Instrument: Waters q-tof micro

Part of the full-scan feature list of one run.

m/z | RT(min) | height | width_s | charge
808.602 | 5.38 | 2.1e3 | 5 | -
102.128 | 5.38 | 2.0e3 | 5 | -
530.532 | 5.38 | 1.8e3 | 2 | -
862.629 | 5.39 | 1.2e4 | 4 | 1
604.507 | 5.39 | 1.2e4 | 2 | 1
624.602 | 5.39 | 4.7e3 | 2 | 1
610.584 | 5.39 | 1.6e3 | 2 | -
838.548 | 5.39 | 1.4e3 | 5 | -
845.607 | 5.39 | 2.6e3 | 3 | -
610.535 | 5.39 | 1.7e3 | 3 | -
708.512 | 5.40 | 2.4e3 | 3 | 1
854.592 | 5.40 | 2.0e3 | 1 | -
683.503 | 5.40 | 2.0e3 | 2 | -
592.559 | 5.40 | 1.6e3 | 1 | -
759.571 | 5.40 | 1.4e3 | 4 | -
641.511 | 5.40 | 5.1e3 | 2 | 1
852.646 | 5.40 | 4.8e3 | 3 | -
551.375 | 5.40 | 3.1e3 | 5 | 2
640.566 | 5.40 | 1.7e3 | 3 | -
666.577 | 5.40 | 1.7e3 | 1 | -
808.621 | 5.40 | 1.6e3 | 4 | -
668.533 | 5.40 | 1.6e3 | 2 | -
874.680 | 5.40 | 1.5e3 | 1 | -
782.600 | 5.40 | 1.2e4 | 4 | 1
574.555 | 5.40 | 3.8e3 | 3 | -
791.554 | 5.40 | 3.7e3 | 8 | -
657.483 | 5.40 | 3.6e3 | 3 | 1
888.643 | 5.40 | 3.4e3 | 2 | 1
149.024 | 5.40 | 2.7e3 | 5 | -
619.530 | 5.40 | 2.6e3 | 2 | -
575.558 | 5.40 | 2.3e3 | 2 | -
801.622 | 5.40 | 2.0e3 | 3 | -
840.564 | 5.40 | 1.8e3 | 6 | -
786.631 | 5.41 | 1.0e4 | 4 | -
794.571 | 5.41 | 8.4e3 | 3 | -
636.556 | 5.41 | 7.2e3 | 3 | 1
812.669 | 5.41 | 3.7e3 | 1 | -
802.564 | 5.41 | 3.3e3 | 2 | 1
806.599 | 5.41 | 3.0e3 | 2 | -
614.549 | 5.41 | 2.6e3 | 2 | 1
870.623 | 5.41 | 2.1e3 | 2 | -
732.547 | 5.41 | 1.6e3 | 3 | -
662.571 | 5.41 | 5.0e3 | 3 | 1
626.589 | 5.41 | 2.5e3 | 3 | 1
732.564 | 5.41 | 2.1e3 | 2 | -
813.622 | 5.41 | 1.4e3 | 1 | -
777.552 | 5.42 | 3.6e3 | 2 | -
792.585 | 5.42 | 3.3e3 | 2 | -
645.543 | 5.42 | 1.8e3 | 4 | 1
844.570 | 5.42 | 1.7e3 | 1 | -
807.589 | 5.42 | 1.5e3 | 2 | -
804.636 | 5.42 | 5.6e3 | 5 | -
777.558 | 5.42 | 4.1e3 | 3 | -
795.576 | 5.42 | 3.0e3 | 2 | -
632.577 | 5.42 | 1.7e3 | 2 | -
766.572 | 5.42 | 4.3e3 | 3 | -
627.536 | 5.42 | 3.6e3 | 2 | 1
843.657 | 5.42 | 2.9e3 | 8 | -
613.553 | 5.42 | 2.5e3 | 3 | -
804.630 | 5.43 | 4.8e3 | 2 | 1
631.563 | 5.43 | 3.6e3 | 3 | 1
514.330 | 5.43 | 2.0e3 | 3 | -
364.260 | 5.43 | 1.8e3 | 2 | -
827.644 | 5.43 | 1.4e3 | 2 | -
813.658 | 5.43 | 1.6e3 | 3 | -
764.519 | 5.43 | 5.3e3 | 5 | 1
787.637 | 5.43 | 4.8e3 | 6 | -
717.576 | 5.43 | 1.9e3 | 2 | -
767.573 | 5.43 | 1.6e3 | 3 | -
782.639 | 5.44 | 2.7e3 | 2 | -
582.543 | 5.44 | 2.1e3 | 3 | -
745.548 | 5.44 | 1.9e3 | 2 | -
779.601 | 5.44 | 1.4e3 | 1 | -
758.508 | 5.44 | 7.5e3 | 4 | 1
739.530 | 5.44 | 1.6e3 | 3 | 2
782.660 | 5.44 | 1.5e3 | 2 | -
85.184 | 5.44 | 1.4e3 | 2 | -
720.985 | 5.44 | 5.8e3 | 2 | -
90.200 | 5.45 | 1.6e3 | 2 | -
90.396 | 5.45 | 1.5e3 | 1 | -
85.005 | 5.45 | 1.5e3 | 1 | -
89.959 | 5.45 | 1.7e3 | 2 | -
90.345 | 5.45 | 1.4e3 | 1 | -
89.943 | 5.45 | 1.8e3 | 2 | -
90.004 | 5.45 | 1.7e3 | 2 | -
90.186 | 5.45 | 1.7e3 | 2 | -
90.140 | 5.45 | 1.6e3 | 2 | -
89.980 | 5.45 | 1.6e3 | 2 | -
761.627 | 5.46 | 1.9e3 | 2 | -
760.508 | 5.46 | 1.5e3 | 4 | -
90.167 | 5.46 | 1.5e3 | 2 | -
90.383 | 5.46 | 1.5e3 | 2 | -
90.409 | 5.46 | 1.4e3 | 1 | -
95.473 | 5.46 | 1.4e3 | 2 | -
746.843 | 5.46 | 3.5e3 | 2 | -
784.522 | 5.47 | 5.6e3 | 3 | -
808.663 | 5.47 | 5.0e3 | 4 | -
800.618 | 5.47 | 4.1e3 | 3 | -
716.557 | 5.48 | 6.1e3 | 5 | 1
419.351 | 5.48 | 1.2e4 | 2 | 1
167.070 | 5.48 | 1.5e3 | 1 | -
790.554 | 5.48 | 9.5e3 | 8 | 1
626.586 | 5.48 | 4.2e3 | 7 | -
809.664 | 5.48 | 3.3e3 | 4 | -
785.526 | 5.48 | 2.9e3 | 3 | -
750.586 | 5.48 | 2.5e3 | 2 | -
761.585 | 5.48 | 2.3e3 | 2 | -
771.561 | 5.48 | 1.8e3 | 4 | -
339.288 | 5.48 | 1.6e3 | 2 | -
787.670 | 5.49 | 2.4e3 | 2 | -
624.555 | 5.49 | 1.9e3 | 2 | -
563.505 | 5.49 | 1.6e3 | 2 | -
778.615 | 5.49 | 6.4e3 | 5 | 1
664.456 | 5.49 | 4.2e3 | 5 | 1
644.597 | 5.49 | 2.3e3 | 3 | -
738.616 | 5.49 | 2.2e3 | 1 | 1
826.563 | 5.49 | 2.0e3 | 3 | -
827.584 | 5.49 | 1.5e3 | 2 | -
838.675 | 5.49 | 1.4e3 | 2 | 1
760.605 | 5.49 | 7.6e3 | 4 | -
764.620 | 5.49 | 2.2e3 | 2 | 1
627.588 | 5.49 | 1.9e3 | 5 | -
598.538 | 5.49 | 1.8e3 | 3 | -
629.509 | 5.49 | 1.5e3 | 6 | -
569.437 | 5.49 | 1.5e3 | 2 | -
850.656 | 5.50 | 8.2e3 | 2 | -
686.573 | 5.50 | 7.6e3 | 2 | 1
808.651 | 5.50 | 3.4e3 | 2 | -
878.657 | 5.50 | 2.0e3 | 3 | -
341.305 | 5.50 | 2.0e3 | 2 | 1
820.611 | 5.50 | 8.3e3 | 3 | 1
794.563 | 5.50 | 5.1e3 | 2 | -
691.524 | 5.50 | 4.6e3 | 2 | 1
836.609 | 5.50 | 3.9e3 | 5 | 1
667.570 | 5.50 | 1.9e3 | 2 | -
889.661 | 5.50 | 1.9e3 | 2 | -
785.584 | 5.50 | 1.7e3 | 2 | -
842.577 | 5.50 | 1.5e3 | 9 | -
758.565 | 5.50 | 1.4e3 | 3 | -
846.629 | 5.50 | 5.3e3 | 3 | -
761.597 | 5.50 | 3.7e3 | 2 | -
600.564 | 5.50 | 1.5e3 | 2 | -
669.542 | 5.50 | 1.4e3 | 2 | -
796.588 | 5.51 | 4.5e3 | 3 | -
708.509 | 5.51 | 3.5e3 | 8 | -
844.608 | 5.51 | 3.4e3 | 3 | 1
707.497 | 5.51 | 3.2e3 | 3 | -
785.652 | 5.51 | 2.7e3 | 3 | -
687.580 | 5.51 | 2.6e3 | 2 | -
743.577 | 5.51 | 2.6e3 | 3 | -
667.585 | 5.51 | 1.5e3 | 3 | -
627.535 | 5.51 | 1.4e3 | 2 | -
795.590 | 5.51 | 4.4e3 | 3 | -
551.375 | 5.51 | 2.7e3 | 11 | -
387.289 | 5.51 | 2.3e3 | 2 | -
778.566 | 5.51 | 2.1e3 | 2 | -
838.651 | 5.51 | 1.9e3 | 3 | -
914.660 | 5.51 | 1.5e3 | 2 | -
775.632 | 5.52 | 2.8e3 | 2 | -
718.566 | 5.52 | 1.9e3 | 6 | -
812.564 | 5.52 | 1.7e3 | 1 | -
710.515 | 5.52 | 1.6e3 | 2 | -
824.539 | 5.52 | 1.4e3 | 3 | -
787.607 | 5.52 | 1.4e3 | 2 | -
639.572 | 5.52 | 3.2e3 | 2 | 1
361.274 | 5.52 | 1.9e3 | 3 | -
838.558 | 5.52 | 1.5e3 | 4 | 1
812.653 | 5.52 | 1.2e4 | 3 | 1
810.598 | 5.52 | 7.8e3 | 5 | -
888.643 | 5.52 | 4.9e3 | 5 | -
851.633 | 5.52 | 4.8e3 | 3 | -
645.546 | 5.52 | 3.4e3 | 3 | 1
684.504 | 5.52 | 2.7e3 | 3 | 1
834.634 | 5.52 | 2.1e3 | 2 | 1
392.292 | 5.52 | 1.8e3 | 3 | -
662.571 | 5.53 | 9.0e3 | 3 | 1
667.526 | 5.53 | 8.0e3 | 3 | 1
688.588 | 5.53 | 6.1e3 | 4 | 1
693.541 | 5.53 | 4.5e3 | 3 | -
389.304 | 5.53 | 2.0e3 | 3 | 1
551.877 | 5.53 | 1.8e3 | 4 | -
690.604 | 5.53 | 1.7e3 | 3 | -
837.628 | 5.53 | 1.6e3 | 2 | -
808.606 | 5.53 | 1.6e3 | 2 | -
671.562 | 5.53 | 1.5e3 | 3 | -
892.597 | 5.54 | 2.8e3 | 3 | 1
889.641 | 5.54 | 2.8e3 | 3 | -
646.611 | 5.54 | 2.0e3 | 3 | -
816.568 | 5.54 | 1.8e3 | 6 | -
792.565 | 5.54 | 1.6e3 | 6 | -
565.566 | 5.54 | 7.0e3 | 3 | -
683.500 | 5.54 | 5.1e3 | 5 | -
709.515 | 5.54 | 4.4e3 | 5 | -
694.546 | 5.54 | 2.3e3 | 3 | -
313.276 | 5.54 | 2.0e3 | 3 | -
644.594 | 5.54 | 1.9e3 | 5 | -
878.602 | 5.55 | 6.2e3 | 3 | 1
930.620 | 5.55 | 3.8e3 | 2 | 1
811.598 | 5.55 | 3.1e3 | 3 | -
814.557 | 5.55 | 1.9e3 | 2 | -
889.666 | 5.55 | 1.9e3 | 1 | -
785.583 | 5.55 | 1.6e3 | 3 | -
841.570 | 5.55 | 1.6e3 | 6 | -
769.577 | 5.55 | 5.3e3 | 5 | -
866.585 | 5.55 | 2.3e3 | 4 | -
614.549 | 5.55 | 1.4e3 | 1 | -
794.592 | 5.56 | 1.2e4 | 3 | 1
892.678 | 5.56 | 9.9e3 | 9 | 1
606.538 | 5.56 | 2.9e3 | 2 | -
876.673 | 5.56 | 2.5e3 | 4 | -
868.660 | 5.56 | 2.4e3 | 2 | -
938.662 | 5.56 | 2.2e3 | 3 | 1
898.701 | 5.56 | 1.8e3 | 3 | -
632.559 | 5.56 | 1.4e3 | 2 | -
916.678 | 5.56 | 1.2e4 | 3 | 1
852.659 | 5.56 | 3.6e3 | 3 | -
735.571 | 5.56 | 2.1e3 | 6 | -
313.271 | 5.56 | 2.1e3 | 2 | -
636.552 | 5.56 | 1.7e3 | 4 | 1
868.697 | 5.56 | 1.4e3 | 1 | -
590.548 | 5.57 | 8.2e3 | 2 | 1
666.578 | 5.57 | 3.8e3 | 6 | 1
826.678 | 5.57 | 2.4e3 | 1 | -
641.509 | 5.57 | 2.1e3 | 4 | 1
894.685 | 5.57 | 1.9e3 | 7 | -
607.524 | 5.57 | 1.7e3 | 2 | -
627.598 | 5.57 | 1.7e3 | 2 | -
768.577 | 5.57 | 8.6e3 | 2 | -
626.620 | 5.57 | 2.6e3 | 2 | -
814.621 | 5.57 | 2.5e3 | 2 | -
838.620 | 5.57 | 2.3e3 | 2 | -
942.690 | 5.57 | 2.1e3 | 3 | 1
682.551 | 5.57 | 1.8e3 | 3 | -
685.431 | 5.57 | 1.5e3 | 5 | -
854.663 | 5.57 | 6.7e3 | 6 | 1
657.482 | 5.57 | 2.6e3 | 3 | -
872.648 | 5.58 | 4.4e3 | 3 | -
823.632 | 5.58 | 3.3e3 | 4 | -
626.583 | 5.58 | 2.0e3 | 2 | -
838.602 | 5.58 | 1.6e3 | 2 | -
888.628 | 5.58 | 2.1e3 | 2 | -
721.495 | 5.58 | 1.6e3 | 6 | -
827.648 | 5.58 | 1.4e3 | 2 | -
758.220 | 5.58 | 2.8e3 | 2 | 1
668.590 | 5.58 | 1.9e3 | 2 | -
873.651 | 5.59 | 2.9e3 | 3 | -
856.663 | 5.59 | 2.3e3 | 3 | -
862.613 | 5.59 | 4.0e3 | 2 | -
787.603 | 5.59 | 2.7e3 | 3 | -
832.674 | 5.59 | 2.1e3 | 2 | 1
763.602 | 5.59 | 1.7e3 | 3 | -
799.616 | 5.59 | 7.4e3 | 3 | -
914.635 | 5.59 | 1.7e3 | 2 | -
628.598 | 5.59 | 1.5e3 | 3 | -
812.592 | 5.60 | 1.1e4 | 6 | -
864.603 | 5.60 | 4.8e3 | 5 | -
667.512 | 5.60 | 4.3e3 | 2 | 1
827.659 | 5.60 | 3.4e3 | 1 | -
651.529 | 5.60 | 3.4e3 | 2 | 1
777.644 | 5.60 | 8.9e3 | 4 | 1
747.569 | 5.60 | 6.4e3 | 2 | -
813.666 | 5.60 | 5.5e3 | 2 | -
630.550 | 5.60 | 2.0e3 | 2 | -
840.560 | 5.60 | 1.7e3 | 2 | -
846.630 | 5.61 | 8.7e3 | 3 | 1
864.610 | 5.61 | 5.7e3 | 3 | 1
628.374 | 5.61 | 3.6e3 | 3 | 1
804.585 | 5.61 | 3.4e3 | 2 | 1
790.640 | 5.61 | 1.4e3 | 2 | -
812.656 | 5.61 | 4.9e3 | 3 | -
629.551 | 5.61 | 3.8e3 | 2 | -
768.561 | 5.61 | 3.0e3 | 2 | -
890.645 | 5.61 | 2.1e3 | 4 | 1
614.585 | 5.61 | 1.9e3 | 4 | 1
1157.923 | 5.62 | 1.5e3 | 2 | -
788.570 | 5.62 | 3.5e3 | 2 | -
184.073 | 5.62 | 3.5e3 | 3 | -
906.580 | 5.62 | 2.0e3 | 2 | -
890.679 | 5.62 | 1.6e3 | 3 | -
838.591 | 5.62 | 1.2e4 | 3 | 1
806.672 | 5.62 | 4.5e3 | 3 | 1
794.639 | 5.62 | 3.0e3 | 3 | 1
836.616 | 5.62 | 1.8e3 | 4 | 1
854.563 | 5.62 | 1.6e3 | 2 | -
808.625 | 5.63 | 2.0e3 | 1 | -
795.641 | 5.63 | 2.0e3 | 2 | -
828.571 | 5.63 | 1.4e3 | 2 | -
846.621 | 5.64 | 2.1e3 | 3 | -
813.594 | 5.64 | 5.5e3 | 5 | -
832.687 | 5.64 | 2.9e3 | 4 | -
562.554 | 5.64 | 3.4e3 | 3 | 1
580.559 | 5.64 | 1.6e3 | 2 | 1
880.674 | 5.64 | 1.6e3 | 5 | -
602.547 | 5.65 | 3.2e3 | 2 | -
828.585 | 5.65 | 2.2e3 | 1 | -
689.582 | 5.65 | 2.0e3 | 1 | -
747.619 | 5.65 | 2.3e3 | 1 | -
888.638 | 5.65 | 1.5e3 | 2 | -
833.689 | 5.65 | 1.5e3 | 4 | -
778.564 | 5.66 | 1.7e3 | 1 | -
862.663 | 5.66 | 3.0e3 | 3 | -
836.557 | 5.66 | 1.6e3 | 2 | -
714.597 | 5.66 | 1.4e3 | 2 | -
829.588 | 5.66 | 1.4e3 | 2 | -
709.515 | 5.66 | 9.1e3 | 3 | 1
829.673 | 5.66 | 3.4e3 | 3 | -
783.587 | 5.66 | 3.0e3 | 2 | -
671.559 | 5.66 | 2.3e3 | 2 | 1
716.621 | 5.66 | 1.8e3 | 2 | -
646.609 | 5.66 | 1.5e3 | 3 | 1
693.541 | 5.67 | 1.2e4 | 2 | 1
746.595 | 5.67 | 7.6e3 | 1 | -
669.544 | 5.67 | 1.8e3 | 1 | -
789.616 | 5.67 | 1.8e3 | 1 | -
833.666 | 5.67 | 1.5e3 | 2 | -
688.585 | 5.67 | 8.1e3 | 2 | 1
778.575 | 5.67 | 1.8e3 | 2 | -
562.546 | 5.67 | 1.5e3 | 1 | -
834.611 | 5.67 | 1.4e3 | 3 | -
719.559 | 5.67 | 1.4e3 | 3 | -
768.587 | 5.67 | 7.8e3 | 3 | 1
802.567 | 5.67 | 5.0e3 | 2 | 1
778.650 | 5.67 | 2.2e3 | 3 | -
666.639 | 5.67 | 1.6e3 | 2 | -
715.607 | 5.67 | 1.4e3 | 3 | -
828.683 | 5.68 | 8.8e3 | 2 | 1
823.638 | 5.68 | 5.1e3 | 4 | -
848.651 | 5.68 | 3.1e3 | 2 | -
832.664 | 5.68 | 2.9e3 | 1 | -
796.673 | 5.68 | 2.9e3 | 1 | -
841.658 | 5.68 | 2.4e3 | 2 | -
836.544 | 5.68 | 1.8e3 | 3 | -
736.545 | 5.68 | 1.6e3 | 1 | -
341.304 | 5.68 | 1.2e4 | 3 | 1
820.584 | 5.68 | 9.7e3 | 2 | 1
690.599 | 5.68 | 7.4e3 | 2 | 1
725.397 | 5.68 | 3.4e3 | 3 | 1
657.578 | 5.68 | 2.8e3 | 2 | 1
820.650 | 5.68 | 1.6e3 | 2 | -
784.578 | 5.68 | 1.5e3 | 3 | -
722.513 | 5.68 | 1.4e3 | 4 | -
645.543 | 5.68 | 1.0e4 | 2 | 1
752.556 | 5.68 | 7.5e3 | 4 | 1
874.633 | 5.68 | 4.8e3 | 4 | 1
287.237 | 5.68 | 2.8e3 | 3 | 1
627.533 | 5.68 | 1.7e3 | 2 | -
734.570 | 5.69 | 6.4e3 | 3 | 1
854.656 | 5.69 | 3.8e3 | 2 | 1
803.659 | 5.69 | 2.6e3 | 3 | -
361.274 | 5.69 | 2.3e3 | 2 | -
854.665 | 5.69 | 4.7e3 | 2 | 1
774.539 | 5.69 | 1.7e3 | 5 | -
706.562 | 5.69 | 2.1e3 | 3 | -
849.654 | 5.69 | 1.7e3 | 3 | -
726.541 | 5.70 | 1.9e3 | 3 | -
392.291 | 5.70 | 1.7e3 | 4 | -
825.687 | 5.70 | 1.5e3 | 2 | -
667.597 | 5.71 | 2.1e3 | 2 | -
620.518 | 5.71 | 1.5e3 | 3 | -
918.693 | 5.72 | 1.0e4 | 4 | 1
944.708 | 5.72 | 1.5e3 | 4 | 1
635.488 | 5.72 | 6.9e3 | 4 | 1
604.539 | 5.72 | 5.9e3 | 4 | 1
607.469 | 5.72 | 1.1e4 | 3 | 1
595.529 | 5.72 | 1.1e4 | 3 | -
663.453 | 5.72 | 8.8e3 | 18 | 1
666.601 | 5.72 | 5.0e3 | 4 | -
825.653 | 5.72 | 2.8e3 | 3 | -
1160.007 | 5.72 | 2.1e3 | 1 | -
1186.019 | 5.73 | 6.9e3 | 3 | 1
621.543 | 5.73 | 6.4e3 | 3 | -
914.659 | 5.73 | 4.4e3 | 3 | 1
720.562 | 5.73 | 3.3e3 | 2 | -
789.650 | 5.73 | 1.8e3 | 3 | -
569.509 | 5.73 | 1.7e3 | 3 | -
850.654 | 5.73 | 6.4e3 | 3 | -
762.640 | 5.73 | 3.9e3 | 1 | -
758.598 | 5.73 | 3.7e3 | 6 | -
662.509 | 5.73 | 1.4e3 | 2 | -
596.532 | 5.73 | 4.3e3 | 3 | 1
615.580 | 5.73 | 3.5e3 | 1 | -
311.258 | 5.73 | 3.1e3 | 3 | -
654.582 | 5.73 | 2.5e3 | 2 | -
808.613 | 5.74 | 2.7e3 | 3 | 1
995.719 | 5.74 | 3.5e3 | 2 | -
788.604 | 5.74 | 2.4e3 | 3 | -
954.722 | 5.74 | 1.9e3 | 2 | 1
655.572 | 5.74 | 1.9e3 | 2 | -
972.733 | 5.75 | 1.2e4 | 2 | 1
763.632 | 5.75 | 2.9e3 | 2 | -
656.587 | 5.75 | 2.5e3 | 1 | -
812.650 | 5.75 | 2.0e3 | 3 | -
661.511 | 5.75 | 3.6e3 | 2 | -
634.611 | 5.75 | 2.8e3 | 2 | 1
778.574 | 5.75 | 2.4e3 | 2 | 1
792.561 | 5.75 | 1.6e3 | 6 | -
668.532 | 5.75 | 1.5e3 | 2 | -
848.644 | 5.75 | 7.0e3 | 2 | -
874.694 | 5.75 | 4.7e3 | 4 | 1
994.717 | 5.75 | 4.7e3 | 2 | -
